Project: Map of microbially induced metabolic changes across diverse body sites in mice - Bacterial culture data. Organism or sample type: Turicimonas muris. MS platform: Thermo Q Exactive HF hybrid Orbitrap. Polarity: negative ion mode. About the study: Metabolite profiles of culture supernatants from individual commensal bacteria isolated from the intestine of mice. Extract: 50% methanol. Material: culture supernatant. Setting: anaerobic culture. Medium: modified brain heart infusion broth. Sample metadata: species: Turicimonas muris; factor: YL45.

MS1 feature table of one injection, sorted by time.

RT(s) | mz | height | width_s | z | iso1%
209 | 226.829 | 4.2e4 | 14 | - | -
209 | 380.712 | 2.3e4 | 7 | - | -
209 | 212.055 | 2.1e4 | 8 | - | -
209 | 157.025 | 1.4e4 | 8 | - | -
209 | 287.745 | 1.1e4 | 15 | - | -
209 | 93.009 | 1.0e4 | 6 | - | -
210 | 224.802 | 3.3e4 | 8 | - | -
210 | 329.134 | 3.1e4 | 10 | - | -
210 | 222.810 | 2.5e4 | 8 | - | -
210 | 289.742 | 1.3e4 | 9 | - | -
210 | 158.045 | 1.1e4 | 5 | - | -
210 | 226.801 | 1.1e4 | 6 | - | -
211 | 198.076 | 1.5e4 | 7 | - | -
211 | 266.063 | 2.0e4 | 8 | - | -
212 | 100.914 | 2.2e4 | 5 | - | -
212 | 116.071 | 9.9e3 | 9 | - | -
213 | 59.996 | 2.0e4 | 8 | - | -
213 | 144.045 | 1.7e4 | 14 | - | -
213 | 273.901 | 1.3e4 | 9 | - | -
213 | 180.878 | 1.1e4 | 4 | - | -
214 | 240.134 | 5.6e4 | 10 | 1 | 10
214 | 98.949 | 3.7e4 | 5 | - | -
214 | 160.061 | 2.0e4 | 7 | - | -
214 | 59.996 | 1.7e4 | 5 | - | -
214 | 100.946 | 1.3e4 | 5 | - | -
214 | 274.118 | 1.0e4 | 12 | - | -
215 | 96.960 | 4.7e4 | 7 | - | -
215 | 246.846 | 4.7e4 | 30 | - | -
215 | 83.025 | 4.3e4 | 22 | - | -
215 | 244.849 | 4.1e4 | 32 | - | -
215 | 103.040 | 2.9e4 | 48 | - | -
215 | 124.954 | 2.7e4 | 8 | - | -
215 | 346.103 | 9.8e3 | 7 | - | -
215 | 222.810 | 3.3e4 | 5 | - | -
216 | 129.019 | 3.1e4 | 6 | - | -
216 | 100.915 | 1.7e4 | 6 | - | -
216 | 115.897 | 1.6e4 | 11 | - | -
216 | 93.009 | 1.6e4 | 7 | - | -
217 | 158.900 | 4.7e4 | 8 | - | -
217 | 243.080 | 1.1e4 | 11 | - | -
218 | 74.962 | 1.2e4 | 6 | - | -
218 | 238.020 | 1.1e4 | 5 | - | -
218 | 174.076 | 1.4e4 | 10 | - | -
219 | 178.871 | 1.6e4 | 9 | - | -
219 | 258.108 | 1.6e4 | 8 | - | -
219 | 173.045 | 1.2e4 | 7 | - | -
220 | 222.810 | 5.1e4 | 4 | - | -
220 | 102.019 | 4.8e4 | 29 | - | -
220 | 107.025 | 3.2e4 | 4 | - | -
221 | 94.004 | 8.0e4 | 16 | - | -
221 | 225.913 | 7.1e4 | 20 | 1 | 4
221 | 272.103 | 2.2e4 | 11 | - | -
221 | 155.082 | 1.3e4 | 7 | - | -
221 | 241.079 | 1.1e4 | 8 | - | -
221 | 399.150 | 1.0e4 | 6 | - | -
221 | 238.952 | 8.1e3 | 19 | - | -
221 | 176.874 | 7.4e4 | 28 | - | -
221 | 267.059 | 6.8e4 | 7 | 1 | 8
221 | 306.069 | 2.0e4 | 7 | - | -
221 | 318.108 | 1.6e4 | 11 | 1 | 24
221 | 221.053 | 1.6e4 | 8 | - | -
221 | 298.996 | 1.4e4 | 8 | - | -
221 | 200.069 | 1.3e4 | 6 | - | -
221 | 257.030 | 1.3e4 | 7 | - | -
221 | 174.040 | 1.2e4 | 10 | - | -
221 | 226.914 | 8.0e3 | 21 | - | -
221 | 235.048 | 7.9e3 | 5 | - | -
222 | 158.900 | 7.7e4 | 5 | - | -
222 | 379.134 | 2.1e4 | 7 | - | -
222 | 178.871 | 2.1e4 | 20 | - | -
222 | 152.022 | 1.8e4 | 11 | - | -
222 | 219.012 | 1.5e4 | 11 | - | -
222 | 284.087 | 1.4e4 | 7 | - | -
222 | 283.032 | 8.8e3 | 8 | - | -
223 | 236.092 | 4.3e4 | 5 | - | -
223 | 250.950 | 2.8e4 | 11 | - | -
223 | 236.041 | 2.1e4 | 11 | 1 | 20
223 | 224.055 | 1.2e4 | 7 | - | -
224 | 155.034 | 3.6e4 | 6 | - | -
224 | 231.043 | 8.4e3 | 7 | - | -
224 | 306.093 | 5.6e4 | 25 | 1 | 9
224 | 93.009 | 4.1e4 | 8 | - | -
224 | 266.826 | 2.1e4 | 4 | - | -
224 | 296.955 | 1.2e4 | 8 | - | -
224 | 196.072 | 8.7e3 | 8 | - | -
225 | 116.035 | 4.5e4 | 12 | - | -
225 | 119.036 | 2.3e4 | 15 | - | -
225 | 296.064 | 7.8e3 | 14 | - | -
226 | 169.007 | 4.9e4 | 7 | 1 | 6
227 | 267.856 | 4.1e4 | 22 | - | -
227 | 269.853 | 3.2e4 | 19 | - | -
227 | 129.016 | 1.9e4 | 56 | - | -
228 | 222.810 | 8.0e4 | 15 | - | -
228 | 231.076 | 1.5e4 | 8 | - | -
228 | 151.947 | 1.1e4 | 11 | - | -
228 | 290.852 | 9.5e3 | 52 | - | -
228 | 216.853 | 8.9e3 | 34 | - | -
228 | 337.204 | 8.2e3 | 6 | - | -
229 | 216.821 | 1.7e4 | 24 | - | -
229 | 258.090 | 7.9e3 | 5 | - | -
